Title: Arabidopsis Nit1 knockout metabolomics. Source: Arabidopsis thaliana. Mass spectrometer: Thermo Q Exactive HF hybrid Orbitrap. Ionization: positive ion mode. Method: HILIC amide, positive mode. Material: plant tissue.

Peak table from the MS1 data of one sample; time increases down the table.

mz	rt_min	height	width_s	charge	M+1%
604.7921	10.16	3.3e6	5	-	-
380.8972	10.16	3.2e6	6	-	-
448.3789	10.16	2.5e6	4	-	-
374.3944	10.16	2.3e6	5	2	23
236.9214	10.16	1.8e6	6	-	-
366.8793	10.16	1.3e6	5	-	-
61.0076	10.16	1.2e6	4	-	-
158.9280	10.16	9.7e5	5	-	-
300.4105	10.16	8.7e5	3	-	-
63.9858	10.16	6.8e5	6	-	-
102.1153	10.16	6.7e5	2	-	-
383.3997	10.16	4.8e6	4	-	-
394.9078	10.16	4.5e6	5	-	-
318.4208	10.16	4.0e6	5	-	-
439.3736	10.16	2.4e6	5	-	-
277.9480	10.16	1.9e6	7	-	-
504.3525	10.16	1.8e6	3	-	-
338.9342	10.16	1.8e6	4	-	-
264.9498	10.16	1.4e6	5	-	-
495.3468	10.16	1.2e6	2	-	-
365.3889	10.16	1.2e6	4	-	-
513.3578	10.16	1.1e6	3	-	-
79.5197	10.16	1.1e6	3	-	-
569.3311	10.16	9.1e5	3	-	-
407.9061	10.16	7.5e5	4	-	-
186.0271	10.16	7.5e5	7	-	-
625.3046	10.16	6.9e5	2	-	-
383.9016	10.16	6.5e5	3	-	-
427.8654	10.16	6.4e5	3	-	-
396.9044	10.16	6.2e5	3	-	-
88.5250	10.16	6.1e5	2	-	-
122.5473	10.16	5.5e5	9	-	-
102.9704	10.17	4.9e6	10	-	-
341.4369	10.17	4.7e6	3	-	-
259.9374	10.17	4.2e6	7	-	-
97.9915	10.17	4.1e6	6	-	-
81.5207	10.17	2.9e6	7	-	-
389.8955	10.17	2.3e6	5	-	-
406.4159	10.17	2.3e6	3	-	-
320.9234	10.17	2.1e6	6	-	-
